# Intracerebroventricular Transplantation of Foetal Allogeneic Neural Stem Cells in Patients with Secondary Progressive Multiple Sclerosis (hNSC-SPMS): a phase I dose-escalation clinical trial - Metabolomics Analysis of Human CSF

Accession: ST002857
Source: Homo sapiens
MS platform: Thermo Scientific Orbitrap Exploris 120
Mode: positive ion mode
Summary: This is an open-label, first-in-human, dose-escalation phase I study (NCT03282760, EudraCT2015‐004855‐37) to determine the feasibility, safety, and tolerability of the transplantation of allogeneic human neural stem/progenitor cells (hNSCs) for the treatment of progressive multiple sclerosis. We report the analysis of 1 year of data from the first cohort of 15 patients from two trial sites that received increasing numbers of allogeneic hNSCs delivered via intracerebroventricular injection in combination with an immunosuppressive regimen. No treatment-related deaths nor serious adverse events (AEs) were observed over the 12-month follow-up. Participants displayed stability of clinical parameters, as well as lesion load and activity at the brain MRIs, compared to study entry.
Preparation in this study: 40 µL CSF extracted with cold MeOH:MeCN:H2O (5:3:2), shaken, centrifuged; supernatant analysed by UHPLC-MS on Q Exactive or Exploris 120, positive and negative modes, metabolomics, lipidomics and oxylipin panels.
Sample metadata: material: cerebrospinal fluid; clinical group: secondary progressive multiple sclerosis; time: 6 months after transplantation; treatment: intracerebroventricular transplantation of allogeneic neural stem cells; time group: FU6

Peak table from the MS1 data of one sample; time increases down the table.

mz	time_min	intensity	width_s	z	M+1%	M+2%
190.988	0.94	2.3e5	8	-	-	-
281.573	0.94	1.5e5	2	-	-	-
280.571	0.94	1.4e5	6	2	19	-
279.570	0.94	1.1e5	5	-	-	-
280.071	0.94	1.1e5	2	1	25	-
560.135	0.94	7.7e4	6	-	-	-
562.139	0.94	5.4e4	3	-	-	-
181.053	0.94	2.9e5	2	1	7	-
126.972	0.94	1.8e5	8	-	-	-
170.982	0.94	1.2e5	7	-	-	-
303.253	0.94	8.6e4	61	-	-	-
327.080	0.94	7.3e4	3	-	-	-
191.055	0.94	6.5e4	4	-	-	-
99.014	0.95	1.7e5	2	-	-	-
305.098	0.95	1.5e5	5	1	18	-
217.034	0.95	4.1e4	65	-	-	-
448.291	0.95	1.7e5	28	-	-	-
142.966	0.95	1.2e5	7	-	-	-
90.008	0.96	9.0e4	4	-	-	-
465.127	0.97	1.7e5	61	-	-	-
521.136	0.97	7.5e4	67	-	-	-
373.098	0.99	2.9e5	67	-	-	-
120.081	0.99	2.6e5	3	-	-	-
391.091	0.99	9.5e4	54	1	19	-
537.150	0.99	6.9e4	57	-	-	-
297.082	1.00	3.4e5	66	-	-	-
224.067	1.00	5.2e4	25	-	-	-
155.003	1.00	5.2e4	7	-	-	-
86.097	1.00	6.5e5	7	1	4	-
467.801	1.02	6.6e4	47	-	-	-
90.008	1.02	1.1e5	2	-	-	-
136.062	1.02	9.4e4	67	-	-	-
360.319	1.03	7.7e4	61	-	-	-
449.294	1.03	4.2e4	31	-	-	-
99.014	1.03	1.9e5	1	-	-	-
155.107	1.04	4.8e4	59	-	-	-
281.248	1.04	9.9e4	64	-	-	-
466.817	1.04	5.0e4	29	-	-	-
269.248	1.04	4.4e4	65	-	-	-
110.522	1.05	6.7e4	4	-	-	-
100.014	1.06	1.2e5	18	-	-	-
244.998	1.06	1.2e5	8	-	-	-
203.972	1.06	6.1e4	7	-	-	-
221.982	1.06	6.0e4	6	-	-	-
241.216	1.07	4.0e4	65	-	-	-
99.014	1.07	2.1e5	2	-	-	-
173.078	1.07	6.1e4	6	-	-	-
702.214	1.07	4.0e4	64	-	-	-
90.009	1.07	1.0e5	4	-	-	-
129.066	1.08	8.2e4	10	-	-	-
218.139	1.08	6.9e4	5	-	-	-
73.532	1.08	1.3e5	26	-	-	-
253.216	1.08	1.3e5	68	-	-	-
259.154	1.09	6.2e4	66	-	-	-
110.522	1.09	9.6e4	3	-	-	-
119.528	1.09	8.3e4	56	-	-	-
255.232	1.10	2.3e5	68	-	-	-
153.066	1.10	1.0e5	7	-	-	-
110.542	1.11	4.4e4	40	-	-	-
167.055	1.11	1.8e5	56	-	-	-
101.509	1.12	1.2e5	56	-	-	-
194.042	1.12	5.6e4	8	-	-	-
112.520	1.12	5.1e4	4	-	-	-
217.957	1.12	2.8e5	6	-	-	-
176.032	1.12	4.3e4	8	-	-	-
230.988	1.12	4.0e4	6	-	-	-
464.130	1.12	2.5e5	61	-	-	-
405.239	1.12	1.5e5	68	-	-	-
556.173	1.12	4.7e4	56	-	-	-
81.521	1.13	3.1e5	54	-	-	-
204.985	1.13	1.3e5	7	-	-	-
209.964	1.13	1.1e5	6	-	-	-
110.522	1.13	9.4e4	5	-	-	-
204.027	1.13	1.1e5	8	-	-	-
189.962	1.13	8.9e4	6	-	-	-
207.972	1.13	6.7e4	6	-	-	-
233.980	1.13	5.9e4	6	-	-	-
250.991	1.14	7.0e4	7	-	-	-
101.012	1.14	4.8e4	51	-	-	-
167.999	1.14	4.0e4	53	-	-	-
90.507	1.15	3.5e5	64	-	-	-
269.211	1.15	1.8e5	68	-	-	-
234.947	1.15	5.7e4	37	-	-	-
91.028	1.15	5.5e4	44	-	-	-
83.038	1.16	6.7e4	48	-	-	-
485.812	1.16	6.5e4	46	-	-	-
116.962	1.16	5.0e4	33	-	-	-
99.014	1.17	2.4e5	7	-	-	-
629.196	1.17	6.8e4	62	-	-	-
100.011	1.18	6.6e5	56	-	-	-
116.053	1.18	2.0e5	9	-	-	-
131.974	1.18	1.5e5	54	-	-	-
117.960	1.18	5.7e4	54	-	-	-
112.520	1.18	4.0e4	9	-	-	-
555.176	1.19	7.3e4	62	-	-	-
100.513	1.19	4.1e4	35	-	-	-
130.905	1.19	4.0e4	58	-	-	-
99.014	1.20	2.3e5	2	-	-	-
149.045	1.21	1.0e5	55	-	-	-
110.522	1.21	9.4e4	5	-	-	-
99.531	1.21	1.3e5	51	-	-	-
91.006	1.23	1.7e5	60	-	-	-
90.009	1.23	1.1e5	11	-	-	-
155.003	1.24	5.6e4	7	-	-	-
178.991	1.25	4.3e4	60	-	-	-
284.266	1.25	5.6e4	55	-	-	-
630.192	1.25	4.5e4	63	-	-	-
77.999	1.26	1.6e5	68	-	-	-
148.977	1.26	3.8e5	44	-	-	-
79.018	1.26	2.3e5	53	-	-	-
131.904	1.27	5.7e4	54	-	-	-
99.014	1.27	2.1e5	4	-	-	-
185.081	1.27	5.4e4	65	-	-	-
373.104	1.27	4.4e4	44	-	-	-
110.522	1.30	5.9e4	1	-	-	-
101.060	1.30	7.1e4	26	-	-	-
195.088	1.30	8.4e4	67	-	-	-
128.904	1.32	4.9e4	54	-	-	-
299.062	1.33	9.0e4	58	-	-	-
90.008	1.33	8.2e4	1	-	-	-
267.268	1.33	4.4e4	56	-	-	-
187.960	1.33	4.4e4	18	-	-	-
158.003	1.34	4.0e5	50	-	-	-
200.972	1.34	1.9e5	57	-	-	-
269.138	1.34	9.1e4	67	-	-	-
266.884	1.34	7.2e4	36	-	-	-
143.040	1.34	9.1e4	42	-	-	-
225.060	1.34	7.9e4	67	-	-	-
113.528	1.34	6.0e4	56	-	-	-
429.089	1.34	4.6e4	48	-	-	-
297.242	1.34	1.4e5	68	-	-	-
367.150	1.34	1.3e5	12	-	-	-
466.127	1.34	4.7e4	41	-	-	-
171.993	1.35	4.9e5	48	-	-	-
283.190	1.35	4.4e4	65	-	-	-
174.977	1.35	4.1e4	41	-	-	-
110.522	1.35	6.7e4	4	-	-	-
169.086	1.36	5.2e4	39	-	-	-
745.154	1.36	4.2e4	57	-	-	-
99.014	1.37	2.6e5	5	-	-	-
176.013	1.37	9.1e4	49	-	-	-
110.522	1.37	7.2e4	1	-	-	-
119.086	1.38	5.2e5	62	-	-	-
100.014	1.38	1.2e5	34	-	-	-
121.065	1.38	4.0e5	58	-	-	-
101.096	1.38	1.5e5	53	-	-	-
130.008	1.38	8.1e4	45	-	-	-
99.014	1.39	2.4e5	4	-	-	-
262.092	1.39	9.4e4	12	-	-	-
177.967	1.39	5.2e4	51	-	-	-
389.112	1.39	1.4e5	67	-	-	-
84.081	1.39	1.3e5	17	-	-	-
110.522	1.39	5.7e4	2	-	-	-
283.263	1.40	2.1e5	67	-	-	-
159.965	1.40	9.5e4	46	1	17	-
298.082	1.40	7.2e4	60	-	-	-
120.024	1.40	6.2e4	45	-	-	-
87.081	1.41	2.3e5	51	-	-	-
91.505	1.41	1.3e5	62	-	-	-
70.013	1.42	1.6e5	48	-	-	-
169.960	1.42	6.3e4	46	-	-	-
154.967	1.42	5.5e4	51	-	-	-
182.962	1.42	4.0e4	40	-	-	-
135.081	1.43	5.4e4	56	-	-	-
265.253	1.43	5.7e4	56	-	-	-
255.376	1.44	6.4e4	33	-	-	-
130.967	1.45	3.7e5	46	-	-	-
170.096	1.45	1.4e5	68	-	-	-
99.014	1.45	2.1e5	2	-	-	-
257.248	1.45	4.0e4	51	-	-	-
120.081	1.46	4.9e5	13	1	8	-
148.019	1.46	5.6e4	38	-	-	-
374.098	1.46	5.5e4	60	-	-	-
338.342	1.46	4.0e4	65	-	-	-
292.376	1.47	8.7e4	53	-	-	-
96.961	1.49	5.0e4	24	-	-	-
99.014	1.49	2.4e5	4	-	-	-
239.237	1.49	9.3e4	58	1	24	-
129.091	1.49	6.2e4	20	-	-	-
169.084	1.50	1.0e5	14	-	-	-
110.522	1.51	6.8e4	7	-	-	-
90.008	1.51	1.2e5	6	-	-	-
153.949	1.52	1.0e5	51	-	-	-
151.950	1.52	1.5e5	51	-	-	-
595.156	1.53	6.5e4	66	-	-	-
327.253	1.53	5.5e4	66	-	-	-
110.522	1.53	6.4e4	1	-	-	-
99.014	1.55	2.5e5	1	-	-	-
87.004	1.55	2.3e5	50	-	-	-
156.966	1.55	1.8e5	46	-	-	-
110.522	1.55	7.1e4	1	-	-	-
149.953	1.56	2.4e5	54	-	-	-
223.988	1.56	1.9e5	60	-	-	-
236.939	1.56	5.7e4	35	-	-	-
182.985	1.56	5.0e5	60	1	7	-
110.522	1.57	7.4e4	2	-	-	-
90.008	1.57	1.0e5	3	-	-	-
100.076	1.58	3.5e5	54	-	-	-
99.014	1.58	2.2e5	2	-	-	-
114.972	1.58	1.9e5	51	-	-	-
173.081	1.59	4.8e4	38	-	-	-
78.999	1.59	4.4e4	30	-	-	-
99.014	1.60	2.1e5	1	-	-	-
109.515	1.60	4.7e4	5	-	-	-
167.963	1.60	9.5e4	46	-	-	-
343.212	1.61	3.0e5	68	-	-	-
110.522	1.61	8.2e4	2	-	-	-
99.014	1.62	2.0e5	1	-	-	-
90.008	1.62	1.1e5	1	-	-	-
99.014	1.64	2.0e5	4	-	-	-
156.042	1.64	5.3e4	16	-	-	-
344.215	1.64	6.5e4	67	-	-	-
120.089	1.64	5.8e4	59	-	-	-
101.060	1.66	4.3e4	3	-	-	-
90.008	1.66	9.1e4	2	-	-	-
112.520	1.68	4.5e4	5	-	-	-
171.959	1.69	4.8e4	44	-	-	-
441.189	1.69	4.8e4	25	-	-	-
176.972	1.69	6.0e5	46	1	3	-
204.967	1.69	1.2e5	38	-	-	-
75.100	1.69	4.6e4	40	-	-	-
103.039	1.70	1.8e5	55	-	-	-
187.960	1.70	4.7e4	14	-	-	-
90.008	1.70	1.0e5	4	-	-	-
99.014	1.71	2.0e5	2	-	-	-
194.118	1.72	1.3e5	2	-	-	-
199.988	1.73	3.4e5	46	-	-	-
303.884	1.73	1.6e5	29	-	-	-
271.227	1.73	3.8e5	68	1	21	-
143.034	1.73	9.7e4	66	-	-	-
275.889	1.73	9.7e4	41	-	-	-
184.961	1.73	6.0e4	40	-	-	-
295.227	1.73	4.7e4	66	-	-	-
247.167	1.74	1.2e5	1	-	-	-
252.073	1.74	2.5e5	1	-	-	-
99.014	1.74	2.1e5	2	-	-	-
220.118	1.74	1.2e5	1	-	-	-
110.522	1.74	8.2e4	2	-	-	-
173.078	1.74	7.7e4	2	-	-	-
406.097	1.74	7.6e4	1	-	-	-
90.008	1.75	9.1e4	3	-	-	-
232.154	1.75	2.0e5	2	-	-	-
166.086	1.75	7.5e4	3	-	-	-
219.107	1.76	5.4e5	1	-	-	-
149.956	1.76	2.1e5	20	-	-	-
99.014	1.76	2.3e5	2	-	-	-
217.105	1.76	1.9e5	1	-	-	-
173.128	1.76	8.7e4	1	-	-	-
195.123	1.76	7.1e4	4	-	-	-
227.983	1.76	5.5e4	35	-	-	-
247.129	1.77	1.7e5	1	-	-	-
174.112	1.77	4.1e4	2	-	-	-
121.966	1.77	2.4e5	4	-	-	-
157.084	1.77	1.9e5	2	-	-	-
123.965	1.77	1.4e5	3	-	-	-
136.112	1.77	1.1e5	2	-	-	-
147.031	1.77	4.7e4	5	-	-	-
239.149	1.78	6.3e5	1	-	-	-
256.175	1.78	1.1e5	1	-	-	-
284.207	1.78	1.1e5	1	-	-	-
146.118	1.78	1.0e5	1	-	-	-
171.099	1.78	9.7e4	2	-	-	-
113.096	1.78	7.3e4	2	-	-	-
365.194	1.78	5.0e4	14	-	-	-
141.091	1.78	4.6e4	9	-	-	-
100.112	1.78	4.1e4	26	-	-	-
152.107	1.78	2.4e5	1	-	-	-
877.936	1.78	2.1e5	1	-	-	-
880.602	1.78	1.7e5	1	-	-	-
159.092	1.78	1.6e5	1	-	-	-
146.060	1.78	1.1e5	1	-	-	-
878.104	1.78	1.1e5	1	-	-	-
755.090	1.78	8.0e4	1	-	-	-
159.101	1.78	5.3e4	2	-	-	-
261.144	1.79	2.4e5	1	-	-	-
115.076	1.79	9.2e4	2	-	-	-
157.989	1.79	6.6e4	4	-	-	-
187.096	1.79	5.1e4	35	-	-	-
411.094	1.79	4.3e4	6	-	-	-
113.964	1.79	6.5e5	60	-	-	-
300.202	1.79	5.1e5	1	-	-	-
283.175	1.79	4.9e5	1	-	-	-
154.990	1.79	4.3e5	6	-	-	-
195.113	1.79	3.8e5	1	-	-	-
140.068	1.79	2.8e5	7	-	-	-
181.072	1.79	2.7e5	1	-	-	-
190.979	1.79	2.6e5	32	-	-	-
244.154	1.79	1.8e5	1	-	-	-
192.976	1.79	1.5e5	43	-	-	-
115.964	1.79	1.3e5	52	-	-	-
209.165	1.79	9.8e4	1	-	-	-
156.991	1.79	9.2e4	51	-	-	-
157.086	1.79	7.4e4	2	-	-	-
174.128	1.79	6.8e4	66	-	-	-
173.081	1.79	4.9e4	5	-	-	-
227.125	1.80	2.8e5	1	-	-	-
99.014	1.80	2.3e5	2	-	-	-
295.129	1.80	2.0e5	1	-	-	-
158.096	1.80	1.7e5	1	-	-	-
303.999	1.80	1.1e5	1	-	-	-
319.136	1.80	9.9e4	1	-	-	-
112.520	1.80	5.8e4	4	-	-	-
169.122	1.80	5.3e4	2	-	-	-
158.986	1.80	4.1e4	14	-	-	-
229.137	1.80	4.0e4	2	-	-	-
139.988	1.80	4.0e4	9	-	-	-
344.228	1.80	7.3e5	1	-	-	-
349.183	1.80	5.4e5	1	-	-	-
327.201	1.80	3.2e5	1	-	-	-
201.111	1.80	4.9e4	3	-	-	-
169.035	1.80	4.5e4	1	-	-	-
246.170	1.80	5.2e5	1	-	-	-
183.099	1.80	2.5e5	1	-	-	-
744.681	1.80	1.6e5	1	-	-	-
225.110	1.80	1.0e5	2	-	-	-
143.107	1.80	9.0e4	1	-	-	-
358.207	1.80	7.1e4	1	-	-	-
388.254	1.81	5.1e5	1	-	-	-
393.210	1.81	3.1e5	1	-	-	-
819.048	1.81	1.0e5	1	-	-	-
954.264	1.81	3.3e5	1	-	-	-
830.355	1.81	9.5e4	1	-	-	-
835.919	1.82	7.5e5	1	-	-	-
892.713	1.82	2.2e5	1	1	48	-
892.447	1.82	1.7e5	1	-	-	-
836.982	1.82	1.6e5	1	-	-	-
956.193	1.82	1.6e5	1	-	-	-
892.847	1.82	1.4e5	1	1	58	-
956.406	1.82	1.4e5	1	-	-	-
893.779	1.82	1.3e5	1	-	-	-
956.549	1.82	1.2e5	1	-	-	-
893.511	1.82	9.4e4	1	3	86	-
948.760	1.82	9.0e4	1	-	-	-
952.119	1.82	5.1e4	1	-	-	-
99.014	1.82	2.5e5	2	-	-	-
837.918	1.83	8.4e4	2	-	-	-
114.092	1.83	5.7e5	1	-	-	-
265.118	1.83	3.1e5	1	-	-	-
459.257	1.83	2.2e5	2	1	21	-
195.088	1.83	1.5e5	1	-	-	-
829.822	1.83	9.5e4	2	-	-	-
164.143	1.83	7.9e4	1	-	-	-
170.469	1.83	4.9e4	5	-	-	-
197.128	1.84	6.7e5	1	-	-	-
737.510	1.84	1.2e5	2	-	-	-
737.841	1.84	7.0e4	2	-	-	-
829.573	1.84	5.9e4	1	2	103	-
225.060	1.84	5.2e4	12	-	-	-
156.966	1.84	4.7e4	1	-	-	-
215.125	1.84	4.5e5	1	-	-	-
271.227	1.84	3.5e5	16	-	-	-
211.130	1.84	3.3e5	1	-	-	-
95.061	1.84	3.2e5	4	-	-	-
171.138	1.84	2.6e5	2	-	-	-
184.112	1.84	1.5e5	1	-	-	-
189.148	1.84	1.4e5	1	-	-	-
239.175	1.84	1.2e5	2	-	-	-
158.003	1.84	1.2e5	4	-	-	-
253.141	1.84	1.1e5	2	-	-	-
829.948	1.84	6.9e4	1	-	-	-
223.094	1.84	5.9e4	1	-	-	-
155.107	1.84	4.2e4	1	-	-	-
170.118	1.84	2.9e5	1	-	-	-
181.072	1.84	6.2e4	14	-	-	-
115.076	1.85	1.4e5	2	-	-	-
169.084	1.85	1.3e5	1	-	-	-
255.156	1.85	1.2e5	2	-	-	-
194.975	1.85	1.1e5	8	-	-	-
149.023	1.85	9.7e4	1	-	-	-
101.060	1.85	9.5e4	1	-	-	-
251.125	1.85	6.9e4	1	-	-	-
167.963	1.85	5.9e4	7	-	-	-
279.232	1.85	5.1e4	19	-	-	-
213.142	1.85	6.1e5	2	-	-	-
385.220	1.85	4.2e5	1	-	-	-
363.238	1.85	3.7e5	1	-	-	-
190.979	1.85	3.3e5	7	-	-	-
269.172	1.85	2.7e5	1	-	-	-
448.291	1.85	1.1e5	6	-	-	-
267.120	1.85	1.0e5	6	-	-	-
153.127	1.85	9.6e4	2	-	-	-
187.096	1.85	7.5e4	4	-	-	-
282.279	1.85	6.6e4	19	-	-	-
146.081	1.85	6.3e4	9	-	-	-
362.226	1.85	6.3e4	82	-	-	-
147.031	1.85	5.9e4	5	-	-	-
158.081	1.85	5.8e4	13	-	-	-
172.977	1.85	5.5e4	7	-	-	-
267.157	1.85	5.4e4	1	-	-	-
153.091	1.85	5.2e4	10	-	-	-
99.014	1.86	4.1e5	2	-	-	-
102.092	1.86	1.9e5	1	-	-	-
115.964	1.86	1.4e5	9	-	-	-
169.086	1.86	9.7e4	6	-	-	-
143.034	1.86	7.5e4	9	-	-	-
112.519	1.86	7.3e4	4	-	-	-
124.039	1.86	7.2e4	13	-	-	-
215.175	1.86	7.1e4	1	-	-	-
155.070	1.86	6.6e4	5	-	-	-
272.230	1.86	6.4e4	15	-	-	-
